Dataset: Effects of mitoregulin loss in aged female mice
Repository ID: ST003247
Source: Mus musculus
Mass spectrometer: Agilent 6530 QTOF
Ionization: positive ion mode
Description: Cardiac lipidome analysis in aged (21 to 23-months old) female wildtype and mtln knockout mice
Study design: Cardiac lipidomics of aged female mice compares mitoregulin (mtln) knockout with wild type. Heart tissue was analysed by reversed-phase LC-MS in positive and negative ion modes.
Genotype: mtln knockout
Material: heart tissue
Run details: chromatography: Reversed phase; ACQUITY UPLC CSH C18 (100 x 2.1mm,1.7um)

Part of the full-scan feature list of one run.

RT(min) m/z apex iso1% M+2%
2.13 497.664 7.0e3 101 -
2.13 546.353 2.9e3 - -
2.13 505.804 2.1e3 - -
2.13 411.168 1.7e3 - -
2.14 224.128 2.3e4 - -
2.14 718.531 9.5e3 39 13
2.14 669.432 1.7e3 - -
2.15 674.505 1.3e4 40 -
2.15 564.035 4.0e3 58 -
2.17 555.041 4.2e3 - -
2.17 306.181 1.8e3 - -
2.18 586.453 2.0e4 34 -
2.18 630.479 1.7e4 34 9
2.18 639.386 9.8e3 73 -
2.19 484.320 3.7e3 - -
2.20 277.174 3.7e3 - -
2.21 370.330 4.0e3 35 -
2.23 305.269 9.6e3 22 -
2.23 392.314 4.0e3 - -
2.23 393.320 3.1e3 - -
2.23 335.132 2.9e3 - -
2.23 352.316 2.7e3 - -
2.24 366.321 2.3e4 24 -
2.24 349.295 1.1e4 32 -
2.25 322.295 8.1e3 23 -
2.25 522.793 3.8e3 59 -
2.25 348.287 2.9e3 - -
2.25 394.323 2.7e3 - -
2.25 371.277 2.0e3 - -
2.26 456.295 3.0e3 - -
2.27 412.342 3.6e3 - -
2.27 308.291 2.9e3 - -
2.27 124.087 2.5e3 - -
2.28 186.057 1.4e4 16 -
2.30 488.310 2.0e3 - -
2.31 564.298 5.2e3 - -
2.31 499.642 2.5e3 99 -
2.32 748.956 2.8e3 89 -
2.33 250.177 1.8e3 - -
2.34 471.381 4.7e3 33 -
2.34 504.339 3.4e3 - -
2.34 493.359 2.6e3 - -
2.36 674.481 4.0e3 45 -
2.36 279.168 1.7e3 - -
2.37 465.405 5.4e3 - -
2.37 487.386 3.3e3 41 -
2.38 625.314 5.1e3 - -
2.38 346.270 3.2e3 - -
2.38 632.415 3.1e3 46 -
2.39 324.290 5.7e3 31 -
2.39 367.329 2.6e3 - -
2.39 630.727 1.9e3 - -
2.40 534.299 5.4e3 - -
2.40 631.397 2.5e3 - -
2.40 273.143 2.0e3 - -
2.41 104.107 2.9e3 - -
2.41 733.440 1.7e3 73 -
2.43 522.662 8.0e3 - -
2.43 523.353 6.3e3 - -
2.43 450.360 2.1e3 - -
2.43 568.361 2.0e3 - -
2.44 391.747 5.0e3 - -
2.44 391.497 4.6e3 51 -
2.44 1562.954 4.0e3 83 46
2.44 522.998 2.7e3 - -
2.44 327.335 2.7e3 - -
2.44 516.327 2.2e3 - -
2.44 631.061 1.8e3 - -
2.45 485.362 2.3e3 37 -
2.45 463.341 1.7e3 - -
2.46 602.370 2.3e3 51 -
2.46 441.319 2.1e3 - -
2.47 454.294 3.2e3 - -
2.49 776.572 4.0e3 45 -
2.49 484.386 2.3e3 - -
2.49 394.276 2.1e3 - -
2.50 820.598 2.5e3 51 -
2.50 425.185 1.9e3 35 -
2.51 228.231 2.2e4 17 -
2.51 732.546 5.7e3 41 -
2.51 516.333 2.4e3 - -
2.51 399.270 1.8e3 - -
2.52 434.277 3.5e3 - -
2.52 334.309 2.8e3 - -
2.53 1133.720 1.1e4 70 25
2.53 644.494 9.8e3 35 11
2.53 435.277 6.7e3 32 49
2.53 634.375 5.8e3 40 19
2.53 374.304 2.7e3 41 -
2.53 512.080 1.7e3 - -
2.54 688.519 7.4e3 43 -
2.54 648.393 2.5e3 63 -
2.54 592.332 2.3e3 - -
2.54 378.225 1.7e3 - -
2.56 600.468 1.2e4 37 -
2.56 336.311 7.0e3 - -
2.56 376.227 4.9e3 - -
2.56 547.271 3.9e3 - -
2.56 569.252 2.1e3 - -
2.57 689.896 6.6e3 88 -
2.57 368.316 5.1e3 - -
2.57 626.724 4.0e3 - -
2.58 512.416 1.8e4 30 7
2.58 556.442 1.5e4 32 8
2.58 626.055 5.6e3 33 -
2.58 390.297 4.5e3 32 -
2.58 938.579 3.0e3 110 -
2.59 468.390 2.0e4 28 -
2.59 528.393 8.4e3 - -
2.59 551.381 8.1e3 30 -
2.59 432.784 4.3e3 - -
2.59 864.572 1.9e3 - -
2.60 424.361 2.3e4 27 -
2.60 504.327 8.4e3 40 -
2.60 363.309 6.0e3 29 -
2.60 544.339 2.7e3 - -
2.62 452.774 2.5e3 - -
2.62 609.350 2.4e3 - -
2.62 300.851 2.3e3 - -
2.63 346.199 3.7e3 - -
2.63 385.285 3.1e3 - -
2.63 574.397 2.2e3 - -
2.64 380.337 1.6e4 23 -
2.64 535.349 1.9e3 - -
2.65 607.369 6.5e3 72 -
2.65 321.241 2.1e3 - -
2.66 319.284 6.3e3 24 -
2.66 682.772 2.4e3 - -
2.66 299.257 1.7e3 - -
2.68 487.355 3.3e3 - -
2.68 512.332 2.5e3 - -
2.68 172.133 1.8e3 - -
2.70 352.245 2.4e3 - -
2.70 824.040 2.0e3 - -
2.70 394.267 1.9e3 - -
2.71 611.041 3.6e3 112 -
2.71 350.307 3.5e3 37 -
2.71 655.918 2.5e3 - -
2.71 434.274 2.4e3 - -
2.72 654.921 3.4e3 95 -
2.72 437.280 3.0e3 83 -
2.72 658.946 2.5e3 53 -
2.72 436.951 2.5e3 44 -
2.72 372.287 2.3e3 - -
2.72 351.245 2.2e3 - -
2.72 450.267 2.0e3 - -
2.73 451.626 1.9e4 79 -
2.73 659.432 3.9e3 - -
2.73 439.634 3.7e3 76 -
2.73 480.342 3.0e3 34 -
2.73 423.222 2.7e3 38 -
2.73 899.518 1.7e3 - -
2.73 595.249 1.7e3 - -
2.75 644.398 1.4e4 45 17
2.75 557.293 9.4e3 41 13
2.75 658.413 5.4e3 - -
2.75 602.353 4.0e3 49 -
2.75 1352.857 2.9e3 73 63
2.75 339.473 2.4e3 - -
2.75 579.276 2.3e3 49 -
2.75 630.384 2.2e3 - -
2.75 824.535 2.1e3 - -
2.75 339.221 1.8e3 - -
2.76 174.127 4.4e3 - -
2.76 656.407 3.4e3 47 -
2.76 338.971 2.3e3 - -
2.76 405.785 2.2e3 - -
2.77 620.403 3.4e3 - -
2.77 452.960 3.2e3 - -
2.77 532.328 1.7e3 - -
2.78 412.378 2.2e4 28 -
2.78 533.310 2.1e3 40 -
2.79 550.319 8.3e3 - -
2.79 823.539 2.5e3 - -
2.79 470.351 1.9e3 45 -
2.79 621.396 1.8e3 - -
2.81 661.417 1.6e4 79 -
2.81 441.284 4.8e3 74 -
2.82 746.561 7.3e3 45 13
2.82 703.538 4.1e3 32 -
2.82 540.845 2.7e3 - -
2.82 834.616 2.3e3 - -
2.82 550.031 2.0e3 - -
2.82 448.337 2.0e3 60 -
2.83 739.467 2.9e3 - -
2.83 492.333 2.0e3 - -
2.83 683.105 1.9e3 - -
2.84 790.588 4.2e3 49 14
2.85 702.536 1.1e4 - -
2.85 454.279 8.8e3 - -
2.85 549.697 3.3e3 - -
2.85 519.399 3.0e3 43 -
2.85 455.289 3.0e3 - -
2.85 492.981 2.4e3 - -
2.85 342.334 2.3e3 - -
2.85 250.177 2.0e3 - -
2.85 278.247 1.9e3 - -
2.85 226.181 1.7e3 - -
2.85 470.263 1.7e3 - -
2.86 738.965 3.5e3 - -
